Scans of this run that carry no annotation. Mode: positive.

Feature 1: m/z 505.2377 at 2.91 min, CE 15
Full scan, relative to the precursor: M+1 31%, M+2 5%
mz <- c(505.2373, 185.0414, 170.1581, 330.2068, 195.1153, 296.1723, 330.1683, 493.2282, 343.1866, 203.0850, 283.9977, 295.0680, 137.0609, 145.1028, 315.1614, 330.2003, 224.1080, 235.0284, 448.7315, 144.0701, 329.0461, 131.0843, 118.0666, 146.9774, 187.0630, 293.7743, 147.9850, 173.0605, 223.1548, 238.0141, 331.1206, 351.0465, 392.1064, 232.2201, 312.1930, 134.0789)
RelativeIntensity <- c(9999, 2517, 1406, 1202, 924, 817, 777, 737, 669, 589, 562, 536, 522, 522, 522, 511, 496, 496, 496, 469, 469, 455, 442, 442, 442, 442, 428, 428, 428, 428, 428, 428, 428, 415, 409, 402)

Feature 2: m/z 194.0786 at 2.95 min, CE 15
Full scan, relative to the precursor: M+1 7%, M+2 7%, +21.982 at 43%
mz <- c(137.0588, 165.0695, 102.0094, 110.9184, 139.0410, 154.0624, 120.1294, 167.0806, 152.0029, 164.0464, 139.0350, 145.8325, 121.0276, 138.0858, 118.9797, 112.0121, 113.9612, 122.0028, 138.0666, 120.0445, 112.0034, 124.0197, 141.0004, 168.0358, 144.0780, 167.7994, 169.0518, 170.1482, 190.9210, 149.1069, 118.0428, 174.0188, 106.0722, 111.0449, 135.0451, 166.0628)
RelativeIntensity <- c(9999, 9506, 8852, 7870, 7846, 7704, 7538, 7377, 7211, 6391, 6337, 6230, 5903, 5737, 5576, 5410, 5410, 5410, 5410, 5244, 4589, 4589, 4572, 4563, 3935, 3935, 3935, 3935, 3935, 3884, 3877, 3769, 3606, 3606, 3606, 3442)

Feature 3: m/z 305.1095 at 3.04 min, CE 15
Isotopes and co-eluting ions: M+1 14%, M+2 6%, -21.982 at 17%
mz <- c(232.1003, 152.0627, 139.0508, 224.0598, 163.0414, 146.0985, 209.8768, 158.1055, 155.0735, 217.0174, 116.0552, 290.1372, 128.0589, 180.0694, 217.0868, 177.0001, 147.1149, 207.8739, 230.0769, 243.0544, 174.0000, 176.1042, 184.8872, 217.1011, 220.9386, 198.0772, 212.9884, 288.7877, 150.9888, 175.9751, 199.0037, 207.0473, 140.9883, 158.0960, 175.0047, 120.9958)
RelativeIntensity <- c(9999, 9545, 8637, 8183, 7880, 6362, 6362, 6210, 5908, 5908, 5605, 5454, 5151, 5151, 5000, 4997, 4697, 4697, 4692, 4545, 4394, 4394, 4394, 4394, 4394, 4243, 4243, 4243, 4211, 4091, 4091, 4091, 3940, 3940, 3789, 3635)

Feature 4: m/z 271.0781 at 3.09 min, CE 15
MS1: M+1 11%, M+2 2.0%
mz <- c(189.9714, 147.8523, 225.0726, 207.9805, 119.0826, 164.8769, 222.0151, 191.9776, 105.0687, 144.0206, 222.1841, 130.0869, 111.9835, 246.7410, 133.9794, 231.0493, 137.0616, 144.0672, 271.0794, 153.0107, 190.9753, 198.1018, 230.9994, 179.0325, 179.1277, 241.0279, 127.1250, 159.0830, 179.0765, 212.9145, 235.8343, 254.0565, 127.0537, 207.0214, 182.0664, 212.1581)
RelativeIntensity <- c(9999, 1915, 1875, 1816, 1433, 1421, 1302, 1220, 1145, 1007, 928, 868, 849, 849, 779, 770, 750, 750, 750, 731, 710, 710, 710, 691, 691, 691, 651, 651, 651, 651, 651, 651, 633, 632, 612, 612)

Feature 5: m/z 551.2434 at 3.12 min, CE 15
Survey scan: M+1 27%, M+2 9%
mz <- c(325.1374, 393.0016, 356.7931, 324.9337, 341.0366, 302.8691, 303.0904, 375.2130, 234.0856, 185.9003, 253.0429, 151.0776, 266.8925, 381.1549, 179.1553, 283.8856, 189.9665, 368.1907, 247.1306, 268.1063, 344.0110, 359.1106, 305.6658, 424.8896, 473.2324, 181.0945, 293.0443, 529.6608, 291.0499, 346.1629, 522.2260, 551.2462, 314.0601, 360.1927, 124.9541, 183.9039)
RelativeIntensity <- c(9999, 9193, 9032, 7582, 7094, 6933, 6611, 6611, 5966, 5805, 5805, 5161, 5161, 5000, 4838, 4838, 4677, 4677, 4516, 4516, 4516, 4355, 4194, 4194, 4194, 3872, 3872, 3872, 3708, 3708, 3708, 3708, 3547, 3386, 3225, 3225)

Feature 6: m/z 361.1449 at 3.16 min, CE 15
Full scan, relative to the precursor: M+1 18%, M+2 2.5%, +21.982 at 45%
mz <- c(361.1447, 315.1352, 167.0740, 166.0896, 147.0797, 183.1123, 297.1820, 187.0758, 204.9957, 109.1006, 127.9514, 137.0090, 249.1663, 131.0268, 140.0315, 197.9911, 323.0829, 190.0061, 202.1267, 233.0635, 264.1374, 142.0873, 147.9960, 162.9851, 169.0988, 222.1363, 281.9822, 316.1406, 155.1106, 177.8530, 114.1012, 142.9273, 147.0212, 211.1430, 217.2474, 222.0795)
RelativeIntensity <- c(9999, 767, 718, 700, 663, 644, 644, 608, 608, 604, 589, 571, 571, 552, 534, 534, 534, 516, 516, 516, 479, 455, 442, 442, 442, 442, 442, 442, 424, 424, 405, 405, 405, 405, 405, 405)

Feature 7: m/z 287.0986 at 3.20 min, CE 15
mz <- c(191.9252, 242.1172, 106.0682, 242.0518, 227.8845, 167.1052, 115.0369, 183.0671, 245.0757, 170.0619, 249.0092, 230.0875, 194.0752, 133.1007, 143.0764, 159.0874, 198.9532, 199.1012, 209.0900, 120.0677, 187.9601, 208.9829, 230.8674, 116.0589, 163.0717, 176.1358, 166.9329, 188.8669, 204.0112, 205.0304, 179.1057, 188.0718, 239.9049, 151.0089, 186.0793, 245.9807)
RelativeIntensity <- c(9999, 9999, 9848, 9106, 8930, 7680, 7319, 7143, 6962, 6786, 6786, 6606, 6430, 6069, 5942, 5893, 5712, 5712, 5712, 5537, 5537, 5537, 5537, 5356, 5356, 5356, 5000, 5000, 5000, 5000, 4997, 4821, 4821, 4643, 4643, 4643)

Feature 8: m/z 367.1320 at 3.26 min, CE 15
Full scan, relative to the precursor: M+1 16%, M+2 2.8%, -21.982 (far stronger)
mz <- c(251.0940, 210.9498, 269.9337, 153.0518, 190.8362, 232.0344, 176.0496, 279.1569, 124.0853, 166.0069, 152.8305, 281.0736, 193.0861, 137.0601, 247.8402, 185.0970, 189.0681, 149.0001, 257.9981, 227.8859, 277.0467, 333.2055, 172.1117, 190.0630, 218.1552, 251.0674, 150.1763, 128.9626, 182.9743, 143.0758, 162.0918, 206.0677, 217.0286, 231.1091, 193.0436, 221.9941)
RelativeIntensity <- c(9999, 7524, 7524, 7240, 7240, 5961, 5820, 5678, 5395, 5395, 5253, 5253, 5112, 4970, 4970, 4829, 4829, 4685, 4543, 4260, 4118, 4118, 3977, 3833, 3833, 3833, 3818, 3691, 3691, 3408, 3408, 3408, 3408, 3408, 3376, 3310)

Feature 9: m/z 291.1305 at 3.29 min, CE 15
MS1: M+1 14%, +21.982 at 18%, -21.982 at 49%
mz <- c(251.0210, 179.0827, 191.0705, 144.9899, 205.0545, 159.0843, 205.0254, 142.0775, 172.9024, 156.9951, 166.0290, 184.9909, 232.0204, 102.0466, 185.0981, 197.0609, 129.0693, 267.1388, 162.9667, 211.1467, 119.0874, 156.0909, 184.0924, 231.0759, 244.1440, 207.0299, 222.0560, 250.1516, 211.1401, 145.0174, 171.0784, 214.0555, 115.0558, 173.0922, 203.1352, 210.9877)
RelativeIntensity <- c(9999, 8114, 6703, 6586, 6586, 6235, 5649, 5410, 5292, 4824, 4824, 4824, 4470, 4235, 4235, 4235, 3999, 3999, 3647, 3647, 3530, 3530, 3410, 3293, 3293, 3176, 3176, 3176, 3059, 3044, 2824, 2705, 2588, 2588, 2588, 2588)

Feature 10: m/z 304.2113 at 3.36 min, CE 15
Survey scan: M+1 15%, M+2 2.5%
mz <- c(304.2120, 144.1019, 130.0647, 158.0603, 138.0914, 137.8342, 128.0621, 216.9659, 131.0383, 163.0399, 226.0968, 136.0793, 162.1142, 189.0231, 225.0425, 198.0181, 198.8762, 156.0938, 209.8698, 238.0957, 136.9938, 172.1077, 262.0674, 133.0637, 144.0770, 182.0567, 218.0031, 226.0198, 129.0816, 164.8488, 260.7316, 107.0498, 107.0851, 119.0471, 120.0786, 143.1078)
RelativeIntensity <- c(9999, 3147, 1950, 1811, 1693, 1621, 1393, 1120, 978, 954, 930, 923, 906, 882, 882, 858, 858, 810, 810, 810, 787, 787, 787, 763, 763, 763, 763, 763, 739, 739, 739, 715, 715, 715, 715, 715)

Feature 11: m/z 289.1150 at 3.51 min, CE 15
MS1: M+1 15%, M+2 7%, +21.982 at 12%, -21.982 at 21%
mz <- c(130.0648, 243.0786, 163.9922, 206.0059, 133.0643, 184.9903, 161.9779, 102.0153, 212.8698, 203.0032, 145.9874, 203.0732, 136.0126, 261.2205, 124.9929, 115.0571, 172.0781, 179.0842, 172.9892, 227.0704, 132.0111, 157.9792, 146.0604, 167.0036, 160.0258, 165.1011, 191.9857, 260.0653, 171.0479, 261.1705, 158.0962, 194.0022, 128.0585, 147.0910, 162.9836, 149.1097)
RelativeIntensity <- c(9999, 6718, 5781, 5781, 5234, 4765, 4453, 4140, 3984, 3515, 3359, 3281, 3203, 3125, 3120, 3047, 2968, 2968, 2812, 2812, 2734, 2734, 2656, 2656, 2600, 2578, 2578, 2500, 2422, 2422, 2344, 2265, 2129, 2109, 2109, 2102)

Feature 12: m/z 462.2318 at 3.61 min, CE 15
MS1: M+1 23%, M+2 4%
mz <- c(462.2315, 300.7506, 261.0612, 455.6505, 342.8008, 439.5211, 235.7675, 165.8320, 396.3040, 270.8401, 375.8100, 208.0568, 227.1243, 320.1318, 281.2313, 333.2479, 418.0960, 328.2460, 185.1303, 233.2032, 289.1084, 396.7041, 448.2271, 154.1971, 215.1375, 244.0097, 410.3447, 113.0246, 225.0561, 229.7623, 287.0020, 227.0836, 312.6929, 239.1050, 260.8307, 392.2158)
RelativeIntensity <- c(9999, 760, 747, 648, 622, 622, 610, 585, 573, 560, 548, 523, 511, 502, 498, 498, 498, 485, 473, 461, 461, 461, 461, 448, 448, 448, 448, 436, 436, 436, 436, 423, 423, 411, 411, 411)

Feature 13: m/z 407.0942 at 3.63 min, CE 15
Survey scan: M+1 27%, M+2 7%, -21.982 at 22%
mz <- c(235.1696, 118.9212, 274.1302, 179.0413, 231.0990, 207.0349, 248.1035, 190.9845, 268.0281, 145.1018, 171.0783, 207.0409, 239.9951, 304.0219, 199.0222, 284.0237, 109.1031, 301.1608, 158.0110, 266.0704, 232.9734, 213.0341, 231.0645, 156.9837, 175.0748, 222.9855, 283.8988, 159.1063, 233.1139, 254.2867, 181.9779, 209.9986, 235.0968, 161.0585, 230.1949, 235.0265)
RelativeIntensity <- c(9999, 9535, 8920, 7997, 7987, 7616, 7382, 7231, 6459, 6308, 6308, 5917, 5844, 5693, 5229, 5229, 4736, 4614, 4589, 4460, 4306, 4292, 4152, 3999, 3999, 3999, 3999, 3845, 3845, 3845, 3691, 3691, 3691, 3537, 3537, 3537)

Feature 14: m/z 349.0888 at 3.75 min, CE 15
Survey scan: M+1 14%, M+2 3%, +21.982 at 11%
mz <- c(146.9518, 339.2883, 158.0634, 215.1446, 182.8682, 188.0725, 202.0300, 259.8533, 289.8962, 313.3096, 187.0303, 205.0875, 268.7354, 199.0106, 342.2582, 326.8972, 328.1544, 143.8652, 184.0660, 231.9099, 154.1854, 217.1626, 168.1842, 246.9511, 296.2597, 133.0265, 211.0418, 273.8514, 125.0213, 179.0910, 337.0741, 152.0598, 102.9946, 124.9708, 194.2116, 211.0895)
RelativeIntensity <- c(9999, 8029, 7377, 6557, 5902, 5902, 5902, 5902, 5902, 5902, 5573, 5573, 5573, 5566, 5408, 5247, 5247, 5082, 5082, 5082, 5072, 4938, 4917, 4917, 4917, 4262, 4262, 4155, 4097, 4097, 4097, 4087, 3932, 3932, 3932, 3932)

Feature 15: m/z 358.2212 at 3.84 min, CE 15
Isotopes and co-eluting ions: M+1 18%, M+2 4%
mz <- c(358.2241, 348.3381, 253.1415, 139.9802, 133.1004, 313.3637, 288.0632, 244.0245, 339.6869, 353.1678, 181.0826, 268.3371, 159.0400, 208.0223, 229.0010, 105.0342, 144.1048, 156.0716, 166.0644, 226.0131, 312.1036, 200.0509, 228.2840, 108.9914, 218.0748, 274.1009, 317.0654, 105.0689, 146.0590, 161.0958, 350.7153, 134.9195, 192.8858, 233.8602, 293.0071, 314.1379)
RelativeIntensity <- c(9999, 3393, 2917, 2856, 2737, 2500, 2440, 2320, 2202, 2142, 2024, 2024, 1964, 1904, 1904, 1844, 1844, 1844, 1844, 1844, 1844, 1786, 1786, 1666, 1606, 1606, 1606, 1548, 1548, 1548, 1488, 1428, 1428, 1428, 1428, 1428)

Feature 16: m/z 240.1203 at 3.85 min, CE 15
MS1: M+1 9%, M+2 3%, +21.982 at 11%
mz <- c(149.0954, 221.0842, 187.0447, 169.9848, 167.0702, 107.0513, 157.0783, 115.0534, 178.0784, 156.8884, 160.9364, 112.9231, 121.0634, 113.0394, 123.0449, 200.1148, 216.0093, 216.2480, 167.0798, 109.0642, 196.0758, 224.8428, 105.0689, 144.9938, 151.0729, 129.9714, 156.1547, 162.1165, 224.9949, 167.0276, 197.9866)
RelativeIntensity <- c(9999, 7255, 6860, 6274, 6078, 5883, 5859, 5688, 5688, 5097, 5097, 4707, 4509, 4118, 4118, 4118, 3921, 3725, 3696, 3530, 3530, 3530, 3137, 3137, 3137, 2942, 2942, 2942, 2942, 2744, 2744)

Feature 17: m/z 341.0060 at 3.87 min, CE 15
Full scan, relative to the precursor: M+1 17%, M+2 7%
mz <- c(132.9020, 212.0029, 263.1077, 209.9763, 164.0287, 200.0375, 240.9913, 263.1449, 188.0660, 133.9793, 199.1091, 123.1136, 137.9806, 181.0950, 168.1025, 183.0839, 196.1137, 203.0667, 121.0976, 144.9780, 203.0949, 156.1402, 117.0691, 258.0145, 259.0969, 267.0790, 275.0097, 334.3679, 177.0176, 168.9175, 187.0841, 101.0227, 196.0708, 226.9911, 147.0114, 128.0645)
RelativeIntensity <- c(9999, 9423, 7114, 6923, 6537, 6537, 6537, 5961, 5576, 5561, 5375, 5341, 5190, 5190, 5000, 5000, 5000, 5000, 4807, 4807, 4807, 4570, 4423, 4423, 4423, 4423, 4423, 4423, 4377, 4231, 4231, 4038, 4038, 4038, 4023, 3845)

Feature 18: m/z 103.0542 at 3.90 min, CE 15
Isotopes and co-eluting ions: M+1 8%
mz <- c(103.0535)
RelativeIntensity <- c(9999)

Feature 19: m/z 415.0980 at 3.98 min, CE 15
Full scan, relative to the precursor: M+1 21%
mz <- c(239.0672, 171.0806, 249.8344, 174.0902, 161.0977, 109.0349, 297.1044, 231.1723, 317.9973, 331.0468, 114.0681, 241.0811, 196.0383, 205.0857, 200.9637, 121.0633, 163.0057, 313.8296, 211.0065, 225.0808, 140.1686, 194.1049, 240.0653, 329.1545, 190.0076, 241.9150, 311.8409, 285.8263, 160.0201, 231.0091, 264.9604, 189.0922, 303.9251, 172.0830, 332.0815, 220.9590)
RelativeIntensity <- c(9999, 4213, 3647, 3144, 2578, 2573, 2452, 2390, 2326, 2201, 2138, 2138, 2013, 2013, 1949, 1936, 1824, 1824, 1761, 1761, 1636, 1636, 1636, 1636, 1572, 1572, 1572, 1510, 1446, 1446, 1446, 1383, 1383, 1321, 1319, 1257)

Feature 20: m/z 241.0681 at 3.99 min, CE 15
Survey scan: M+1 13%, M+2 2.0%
mz <- c(198.0643, 170.0709, 172.0851, 157.0617, 195.0724, 158.9242, 172.0914, 199.0905, 145.0686, 115.0426, 226.0831, 152.0634, 103.0515, 198.0872, 123.0117, 145.0779, 133.9140, 201.9988, 171.0810, 131.9501, 143.0575, 190.0863, 201.0511, 217.0172, 145.0541, 157.0918, 171.0553, 177.0885, 180.0809, 113.0569, 149.0999, 105.0705, 134.1649, 183.0298, 190.0459, 103.0068)
RelativeIntensity <- c(9999, 9667, 7226, 5058, 4804, 4633, 3840, 3772, 3347, 3259, 2917, 2573, 2488, 2317, 2230, 2230, 2145, 2145, 1887, 1802, 1802, 1802, 1716, 1716, 1629, 1629, 1629, 1629, 1537, 1459, 1459, 1373, 1286, 1286, 1286, 1285)

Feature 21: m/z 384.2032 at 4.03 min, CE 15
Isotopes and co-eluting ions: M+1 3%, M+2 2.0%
mz <- c(384.2066, 164.9308, 128.9328, 197.0237, 307.0531, 285.8537, 335.7476, 250.8607, 283.0302, 290.9904, 159.0097, 169.0248, 272.0536, 151.9208, 255.8656, 282.9962, 101.0416, 294.1041, 323.2358, 162.0904, 171.0599, 178.0620, 216.0399, 378.0875, 140.9190, 178.8805, 207.0998, 155.0496, 171.8081, 293.2278, 301.8569, 332.2209, 276.9267, 209.0269, 299.1632, 300.7975)
RelativeIntensity <- c(9999, 3088, 2185, 2185, 2137, 2042, 1947, 1805, 1758, 1758, 1710, 1710, 1710, 1662, 1615, 1520, 1424, 1424, 1377, 1283, 1283, 1235, 1235, 1235, 1188, 1188, 1188, 1140, 1140, 1140, 1140, 1140, 1138, 1092, 1092, 1092)

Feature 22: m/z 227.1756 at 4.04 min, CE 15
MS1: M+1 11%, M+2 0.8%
mz <- c(161.0957, 149.9059, 174.1255, 170.1144, 134.0945, 211.0829, 147.0087, 135.0997, 145.1011, 185.0689, 197.0758, 191.9004, 135.8681, 152.0645, 173.0886, 199.0581, 132.9060, 168.0862, 156.0922, 128.0607, 167.9192, 188.0669, 192.9106, 144.0557, 167.0755, 104.9411, 141.0611, 150.0372, 152.0603, 210.9384)
RelativeIntensity <- c(9999, 8212, 8036, 7680, 6069, 4794, 4465, 4284, 4106, 4106, 3928, 3750, 3684, 3662, 3571, 3571, 3393, 3393, 3215, 3188, 3034, 3034, 3034, 2856, 2856, 2678, 2678, 2673, 2588, 2500)

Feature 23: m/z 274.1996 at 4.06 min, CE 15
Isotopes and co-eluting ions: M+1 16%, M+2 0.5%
mz <- c(132.9041, 119.0490, 151.9208, 133.9115, 150.9147, 248.1032, 105.0356, 225.0575, 155.0222, 139.0560, 120.0522, 129.0714, 144.0786, 175.9036, 228.1164, 108.0449, 211.9773, 216.1084, 131.0483, 105.0707, 127.0537, 118.8732, 175.0058, 192.9943, 147.0537, 210.0918, 215.1317, 118.8395, 159.1067, 183.0614, 198.0064, 174.0951, 187.0571, 219.0544, 147.1014, 141.9150)
RelativeIntensity <- c(9999, 6547, 6425, 6191, 5766, 5239, 5117, 4523, 4284, 3928, 3808, 3808, 3571, 3332, 3095, 2976, 2976, 2976, 2951, 2856, 2856, 2739, 2739, 2739, 2619, 2619, 2619, 2500, 2500, 2500, 2500, 2380, 2380, 2380, 2357, 2262)

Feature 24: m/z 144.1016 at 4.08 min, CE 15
mz <- c(144.1012, 127.0544, 144.1053, 112.0256, 114.9611, 115.0562, 128.0627, 109.9713)
RelativeIntensity <- c(9999, 4135, 2588, 1355, 1355, 1355, 1212, 1070)

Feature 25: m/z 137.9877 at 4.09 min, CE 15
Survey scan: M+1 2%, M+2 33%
mz <- c(133.3790)
RelativeIntensity <- c(9999)

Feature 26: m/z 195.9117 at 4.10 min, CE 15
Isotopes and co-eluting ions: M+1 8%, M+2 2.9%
mz <- c(152.0646, 120.8326, 151.0883, 172.9664, 176.0564, 180.0799, 114.9643, 139.0710, 107.0507, 157.8125, 115.9385, 152.0182, 140.8956, 117.9360, 135.0908, 166.0723, 156.0922)
RelativeIntensity <- c(9999, 8749, 8749, 7001, 7001, 6747, 6498, 6498, 6249, 5000, 4751, 4751, 4250, 3999, 3999, 3750, 3501)

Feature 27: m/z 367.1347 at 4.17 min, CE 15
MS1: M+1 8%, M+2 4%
mz <- c(255.8053, 105.0690, 132.9047, 183.1004, 284.9793, 204.9413, 103.0532, 149.0962, 149.0602, 301.0831, 209.0430, 309.1506, 148.0901, 324.1741, 225.0364, 236.0057, 291.0649, 100.0757, 186.0211, 120.9984, 222.1623, 316.2369, 186.9066, 201.9767, 160.0364, 191.1021, 329.2241, 146.1012, 272.0494, 239.0934, 266.2112, 157.9366, 206.8268, 289.8329, 352.1466, 130.0742)
RelativeIntensity <- c(9999, 8393, 8036, 7499, 6962, 6430, 6249, 6069, 5893, 5893, 5712, 5712, 5537, 5537, 5356, 5356, 5356, 5180, 5000, 4985, 4821, 4821, 4465, 4465, 4284, 4284, 4284, 4106, 4101, 3750, 3750, 3571, 3571, 3571, 3571, 3393)

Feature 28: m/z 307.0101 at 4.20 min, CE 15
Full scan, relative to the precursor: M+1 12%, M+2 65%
mz <- c(209.8743, 153.0224, 250.8999, 209.0494, 227.8854, 227.0570, 289.1139, 179.0348, 132.9979, 209.0435, 210.8849, 191.0377, 135.0109, 155.0184, 203.0675, 121.1010, 192.8707, 199.0727, 105.0713, 243.1890, 112.9815, 166.0866, 189.0239, 192.0871, 230.0412, 173.0072, 185.0568, 257.0281, 156.8864, 159.0054, 161.0957, 175.0757, 138.0934, 133.0298, 137.1134, 190.0258)
RelativeIntensity <- c(9999, 4531, 3396, 3076, 2176, 1187, 1171, 956, 792, 769, 726, 679, 643, 643, 643, 610, 609, 594, 577, 577, 544, 528, 528, 511, 511, 478, 462, 445, 429, 429, 429, 429, 428, 412, 412, 412)

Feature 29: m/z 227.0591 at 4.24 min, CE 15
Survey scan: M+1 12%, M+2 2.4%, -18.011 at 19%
mz <- c(155.1567, 157.0625, 183.0737, 140.0470, 142.0615, 184.0756, 149.0616, 145.0990, 155.0496, 114.0667, 166.9174, 167.0712, 132.9017, 165.0712, 184.0911, 119.0172, 187.0840, 152.9043, 149.9076, 185.0628, 188.1306)
RelativeIntensity <- c(9999, 7704, 7704, 6391, 6064, 5576, 4262, 3606, 3606, 3442, 3442, 3442, 3115, 3115, 3115, 2951, 2788, 2622, 2458, 2458, 2458)

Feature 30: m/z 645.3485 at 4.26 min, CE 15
mz <- c(497.1938, 181.0724, 535.0513, 371.0832, 488.7583, 551.8072, 261.9789, 290.2444, 511.2572, 406.8228, 511.0350, 421.7640, 533.3763, 571.6833, 227.0682, 457.0125, 536.4146, 547.2245, 430.2132, 606.2725, 226.0441, 328.1089, 385.8402, 515.2116, 324.2135, 227.1734, 283.1073, 372.0184, 298.0001, 320.7315, 327.0263, 432.6685, 542.1859, 277.1474, 293.0726, 257.0516)
RelativeIntensity <- c(9999, 9574, 8299, 8086, 8086, 7018, 6168, 6168, 6168, 5956, 5956, 5743, 5531, 5531, 5318, 5318, 5318, 5318, 5106, 5106, 4893, 4893, 4893, 4893, 4681, 4468, 4468, 4256, 4043, 4043, 4043, 4043, 4043, 3831, 3831, 3403)

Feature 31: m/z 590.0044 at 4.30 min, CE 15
mz <- c(493.0824, 159.1130, 559.2835, 279.1379, 201.8705, 392.4342, 575.4111, 478.8791, 450.2433, 261.1273, 543.3237, 113.9349, 115.0887, 479.9838, 298.1547, 440.2574, 337.7970, 395.8857, 161.8525, 285.1605, 224.2476, 320.6541, 571.4020, 425.2151, 273.2653, 435.2963, 130.0394, 280.1096, 295.6860, 475.7507, 478.3094, 547.9915, 144.1029, 177.0122, 229.0975, 321.8640)
RelativeIntensity <- c(9999, 7206, 5405, 5136, 5043, 5043, 4775, 4414, 4323, 4055, 3964, 3874, 3874, 3874, 3693, 3693, 3603, 3603, 3513, 3513, 3423, 3423, 3423, 3332, 3242, 3242, 3154, 3154, 3154, 3154, 3154, 3154, 3064, 3064, 3064, 3064)

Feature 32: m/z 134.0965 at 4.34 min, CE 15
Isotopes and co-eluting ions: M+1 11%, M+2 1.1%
mz <- c(106.0752)
RelativeIntensity <- c(9999)

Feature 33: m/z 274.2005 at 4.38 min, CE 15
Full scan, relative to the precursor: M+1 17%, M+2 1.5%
mz <- c(274.1989, 131.0698, 151.9206, 167.9172, 152.0336, 108.0607, 146.9041, 164.0684, 149.9088, 150.9121, 217.0334, 176.0737, 132.9061, 118.0632, 130.0644, 147.9137, 211.9849, 193.0498, 262.8430, 172.8608, 132.9016, 146.0017, 167.0882, 175.0427, 214.0142, 124.0075, 152.0596, 189.9406, 195.9085, 144.0915, 148.9698, 266.8118, 155.0877, 151.9144, 190.0884, 229.9887)
RelativeIntensity <- c(9999, 9560, 8681, 7031, 6811, 6152, 5493, 5493, 4943, 4943, 4504, 4394, 4177, 4174, 4174, 4065, 4065, 4006, 3955, 3735, 3674, 3625, 3625, 3515, 3515, 3186, 3186, 3076, 3076, 2966, 2966, 2856, 2746, 2673, 2636, 2636)

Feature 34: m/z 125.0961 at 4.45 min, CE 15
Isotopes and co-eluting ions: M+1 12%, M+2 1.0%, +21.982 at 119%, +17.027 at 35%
mz <- c(111.0475)
RelativeIntensity <- c(9999)

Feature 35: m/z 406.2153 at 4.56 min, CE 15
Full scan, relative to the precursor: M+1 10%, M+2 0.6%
mz <- c(406.2179, 406.2111, 236.9832, 207.8770, 237.9845, 233.1204, 109.1008, 374.6920, 276.9203, 300.9767, 240.9838, 233.1471, 353.4018, 215.1464, 239.1452, 307.0470, 168.0983, 169.8028, 148.0733, 231.9510, 239.9704, 224.0825, 234.0523, 295.2892, 233.1537, 233.0795, 298.7841, 370.7745, 209.0905, 159.1172, 307.8639, 123.0093, 198.9826, 285.8279, 324.8451, 188.0696)
RelativeIntensity <- c(9999, 3859, 1182, 1059, 1059, 958, 856, 795, 774, 774, 754, 648, 632, 591, 591, 591, 570, 570, 568, 550, 550, 529, 528, 509, 495, 489, 489, 489, 485, 468, 468, 468, 448, 448, 448, 407)

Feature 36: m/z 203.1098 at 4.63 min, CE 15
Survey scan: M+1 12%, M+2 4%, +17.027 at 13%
mz <- c(166.0486, 191.9065, 181.1679, 138.9562, 172.8009, 103.0352, 114.9585, 152.0522, 146.8419, 116.0567, 175.8014, 174.0871, 128.0608, 123.0578, 164.0198, 188.0937, 199.8713, 111.0559, 178.9683, 136.1393, 137.9625, 139.1844, 172.0883, 176.1644, 176.1747, 171.0668, 145.0912, 133.0667, 147.9112, 115.0828)
RelativeIntensity <- c(9999, 8066, 7582, 6611, 6288, 5805, 5483, 5483, 5463, 5322, 5000, 4677, 4516, 4187, 3872, 3872, 3872, 3386, 3225, 3064, 3064, 3064, 3064, 3064, 3064, 2903, 2580, 2419, 2419, 2258)

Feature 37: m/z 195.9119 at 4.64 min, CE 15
mz <- c(118.8722, 139.1743, 108.0513, 135.1167, 104.0489, 113.9683, 112.9718, 138.9630, 169.2201, 102.0482, 129.0648, 154.0665, 160.0398, 160.0324, 164.8769, 161.8721)
RelativeIntensity <- c(9999, 9608, 8432, 8432, 7646, 5864, 5488, 4118, 3921, 3901, 3725, 3725, 3725, 3137, 2942, 2744)

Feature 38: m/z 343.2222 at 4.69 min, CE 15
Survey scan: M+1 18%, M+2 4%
mz <- c(343.2224, 124.1195, 144.1012, 244.0948, 315.3243, 249.8695, 135.0982, 295.6992, 259.1057, 259.7997, 182.1182, 302.8810, 333.0760, 249.9929, 159.0787, 214.0719, 277.9105, 200.1252, 144.0584, 279.1352, 136.9872, 160.9337, 104.0490, 217.0847, 103.0560, 117.0689, 229.0968, 139.8493, 212.9987, 160.9708, 247.0266, 289.0988, 313.1307, 309.1146, 112.1128, 123.0811)
RelativeIntensity <- c(9999, 4401, 3452, 2778, 2778, 1786, 1627, 1627, 1587, 1468, 1389, 1389, 1310, 1269, 1230, 1230, 1230, 1190, 1150, 1150, 1111, 1111, 1071, 1071, 1031, 1031, 1031, 992, 992, 952, 952, 952, 952, 912, 873, 873)

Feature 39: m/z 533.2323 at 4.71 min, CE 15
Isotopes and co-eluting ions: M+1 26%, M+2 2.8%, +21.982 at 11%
mz <- c(533.2312, 357.2003, 147.0432, 345.9030, 357.2106, 356.0198, 150.0960, 267.0347, 183.1175, 333.9106, 361.1931, 379.8123, 523.5834, 168.9573, 453.7498, 373.7484, 409.2414, 358.2050, 379.8918, 491.1704, 363.9603, 442.0340, 187.0378, 341.1354, 426.8742, 397.2393, 403.4403, 484.7666, 514.5583, 273.9850, 280.9433, 291.0831, 381.1537, 389.1563, 417.1237, 456.7586)
RelativeIntensity <- c(9999, 7172, 4824, 3618, 3183, 2553, 2398, 2199, 2058, 2058, 2058, 2058, 2058, 1986, 1986, 1774, 1774, 1703, 1703, 1703, 1632, 1632, 1561, 1561, 1561, 1490, 1490, 1490, 1418, 1348, 1348, 1348, 1348, 1348, 1348, 1348)

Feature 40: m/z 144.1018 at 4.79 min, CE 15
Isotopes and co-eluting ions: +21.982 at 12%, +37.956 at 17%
mz <- c(144.1006, 129.0694)
RelativeIntensity <- c(9999, 3691)

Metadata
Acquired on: Waters SYNAPT G2-S
